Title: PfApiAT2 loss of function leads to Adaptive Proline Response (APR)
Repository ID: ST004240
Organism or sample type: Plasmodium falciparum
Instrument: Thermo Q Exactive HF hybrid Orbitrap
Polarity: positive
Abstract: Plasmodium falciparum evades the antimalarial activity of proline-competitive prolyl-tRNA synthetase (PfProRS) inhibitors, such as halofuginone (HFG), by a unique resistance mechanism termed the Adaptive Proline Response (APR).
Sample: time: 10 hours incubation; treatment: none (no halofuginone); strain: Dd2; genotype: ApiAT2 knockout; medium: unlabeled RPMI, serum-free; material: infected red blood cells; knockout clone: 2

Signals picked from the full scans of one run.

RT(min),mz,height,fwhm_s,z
7.93,408.007,3.5e5,6,1
7.93,219.097,2.6e5,6,-
7.94,496.376,2.8e5,4,-
7.94,90.055,1.9e6,2,1
7.94,370.051,9.5e5,6,1
7.94,165.966,9.0e5,3,1
7.94,149.993,5.7e5,3,-
7.94,534.332,4.3e5,3,1
7.94,188.228,4.2e5,16,-
7.94,134.019,4.2e5,4,-
7.95,102.128,1.6e6,1,-
7.95,124.087,7.2e5,4,-
7.95,142.948,5.1e5,10,-
7.95,90.055,2.2e6,2,-
7.95,86.909,2.4e5,5,-
7.95,134.117,2.4e5,5,-
7.96,84.911,5.6e5,3,-
7.96,90.977,3.3e5,13,-
7.98,205.082,3.0e5,3,-
7.98,164.930,2.4e5,10,-
7.99,520.316,2.2e6,3,1
7.99,482.360,1.5e6,4,1
7.99,346.046,7.8e5,4,1
7.99,504.285,2.6e5,4,1
7.99,504.342,5.5e5,3,1
7.99,84.911,5.1e5,2,-
7.99,195.080,3.3e5,3,-
7.99,72.081,3.1e5,3,-
8.00,330.072,1.2e6,3,-
8.00,327.129,4.1e5,3,-
8.00,179.048,2.5e5,3,-
8.00,147.076,2.5e5,7,-
8.00,383.004,2.4e5,5,-
8.00,591.072,8.8e5,2,1
8.00,378.132,4.8e5,3,1
8.00,466.328,2.9e5,3,1
8.00,380.148,2.8e5,4,-
8.01,575.097,1.4e6,2,1
8.01,559.123,1.1e6,2,-
8.01,285.065,2.5e5,4,-
8.01,90.091,1.3e6,3,1
8.01,214.081,3.5e5,8,-
8.01,236.071,3.3e5,16,-
8.01,367.030,2.9e5,5,-
8.02,553.116,6.0e5,5,-
8.02,351.056,3.0e5,3,-
8.02,261.101,3.9e5,4,-
8.02,214.079,3.7e5,12,-
8.02,543.150,3.6e5,4,-
8.02,323.009,3.2e5,4,-
8.02,72.081,3.0e5,3,-
8.03,537.142,2.6e6,3,1
8.03,284.163,1.5e6,7,-
8.03,161.092,5.0e5,3,-
8.03,284.073,4.9e5,3,-
8.03,522.171,4.8e5,4,-
8.03,86.060,3.6e5,6,-
8.03,300.150,3.2e5,2,-
8.03,374.155,1.3e6,3,1
8.03,281.055,5.3e5,3,-
8.03,546.189,3.9e5,3,-
8.03,791.212,2.9e5,5,-
8.03,414.234,2.6e5,3,-
8.03,239.064,2.6e5,2,-
8.04,612.252,6.7e5,2,-
8.04,776.241,3.6e5,5,-
8.04,70.064,2.5e5,3,-
8.04,370.163,1.5e6,3,-
8.04,160.023,4.0e5,16,-
8.04,636.333,3.5e5,3,-
8.04,102.091,3.3e5,21,-
8.04,761.264,3.2e5,5,-
8.05,133.061,1.9e6,2,1
8.05,214.100,3.4e5,17,-
8.05,99.091,8.4e5,2,-
8.06,152.036,4.2e5,2,-
8.06,207.097,3.4e5,4,-
8.06,177.087,1.4e6,2,-
8.06,371.158,8.6e5,3,-
8.06,239.529,5.0e5,5,-
8.06,131.118,4.5e5,6,-
8.07,759.265,1.6e6,5,1
8.07,76.039,1.2e6,2,-
8.07,715.302,1.1e6,3,1
8.07,99.091,8.0e5,1,-
8.07,238.687,6.1e5,4,-
8.07,81.919,5.1e5,3,-
8.07,586.168,4.0e5,5,-
8.07,312.194,2.8e5,6,-
8.07,775.239,1.3e6,5,-
8.07,468.344,4.2e5,4,-
8.07,264.087,3.9e5,5,-
8.07,777.237,3.0e5,5,-
8.07,302.114,5.0e5,6,-
8.07,415.185,3.2e5,3,-
8.07,149.023,3.1e5,35,-
8.07,279.098,2.7e5,6,-
8.08,214.098,3.2e5,8,-
8.08,87.055,8.8e5,5,-
8.09,781.246,4.9e5,3,-
8.09,262.085,4.0e5,1,-
8.10,521.168,2.5e6,6,-
8.10,469.196,1.1e6,3,-
8.10,483.211,1.0e6,2,-
8.10,797.221,5.8e5,2,-
8.10,146.165,4.4e5,8,-
8.10,272.160,3.3e5,3,-
8.10,385.174,2.6e5,1,-
8.10,106.086,4.0e5,3,-
8.10,113.107,3.0e5,4,-
8.11,155.042,1.8e6,4,-
8.11,134.117,1.5e6,3,-
8.11,559.123,1.5e6,2,1
8.11,543.150,1.1e6,2,1
8.11,575.098,9.4e5,1,1
8.11,343.160,5.8e5,3,-
8.11,591.072,3.7e5,1,-
8.11,146.081,3.1e5,4,-
8.11,320.136,2.5e5,1,-
8.11,124.087,6.8e5,3,-
8.11,232.129,3.3e5,3,-
8.11,450.104,2.5e5,2,-
8.12,216.096,2.4e5,2,-
8.12,190.024,1.5e6,2,1
8.12,192.998,8.3e5,2,-
8.12,434.130,5.2e5,2,-
8.12,116.034,4.9e5,6,-
8.12,208.972,4.5e5,2,-
8.12,325.110,2.7e5,2,-
8.12,303.129,2.6e5,2,-
8.13,152.068,2.3e6,2,1
8.13,168.042,5.7e5,2,-
8.13,171.016,5.4e5,4,-
8.13,205.998,3.1e5,2,-
8.13,177.024,7.2e5,3,-
8.14,275.061,6.8e5,3,1
8.14,233.101,2.7e5,4,-
8.14,124.087,1.1e6,2,-
8.14,152.031,5.0e5,1,-
8.14,291.035,4.5e5,3,-
8.15,118.065,8.7e5,41,-
8.15,84.044,5.0e5,2,-
8.15,146.980,4.4e5,5,-
8.15,356.363,3.2e5,4,-
8.15,269.053,1.0e6,3,1
8.15,232.154,8.9e5,4,-
8.15,302.134,1.1e6,4,-
8.15,246.144,3.1e5,3,-
8.17,84.044,9.8e5,1,-
8.17,284.100,3.7e5,2,-
8.17,483.211,3.7e5,3,1
8.17,186.213,3.1e5,9,-
8.18,268.069,1.7e6,4,1
8.18,289.076,1.0e6,4,1
8.18,167.021,8.8e5,4,-
8.18,246.110,5.5e5,3,-
8.18,186.228,2.8e5,6,-
8.18,151.048,2.0e6,2,1
8.18,148.079,1.7e6,4,-
8.18,230.113,6.8e5,3,-
8.18,252.095,6.2e5,3,-
8.18,297.155,2.7e5,3,-
8.19,152.032,1.6e6,4,-
8.19,84.044,1.2e6,2,-
8.19,316.150,1.1e6,3,1
8.19,101.071,7.4e5,4,-
8.19,305.050,6.7e5,4,-
8.19,200.128,4.5e5,3,-
8.20,207.014,1.6e6,5,-
8.20,117.068,5.0e5,2,-
8.20,214.100,3.5e5,10,-
8.20,187.071,4.4e5,4,-
8.21,191.040,2.4e6,6,1
8.21,205.082,2.2e6,5,1
8.21,116.066,1.3e6,1,-
8.21,186.230,3.6e5,6,-
8.21,168.005,2.8e5,5,-
8.21,138.052,1.8e6,1,-
8.21,134.045,9.6e5,19,-
8.22,104.107,4.3e5,10,-
8.22,214.079,3.5e5,10,-
8.22,354.169,3.5e5,8,-
8.22,222.988,9.5e5,4,-
8.23,227.063,4.9e5,5,-
8.23,127.050,3.5e5,5,-
8.23,88.039,3.4e5,16,-
8.24,236.071,3.0e5,16,-
8.24,178.006,2.4e5,3,-
8.25,214.100,3.6e5,4,-
8.25,215.089,3.2e5,28,-
8.25,249.108,2.1e6,4,-
8.25,313.053,1.5e6,3,1
8.25,191.982,9.2e5,4,-
8.25,328.085,5.6e5,4,-
8.25,365.066,5.0e5,3,-
8.25,450.098,4.8e5,3,-
8.25,465.130,4.1e5,3,-
8.25,164.930,3.5e5,3,-
8.25,275.097,3.3e5,3,-
8.25,285.334,3.1e5,20,-
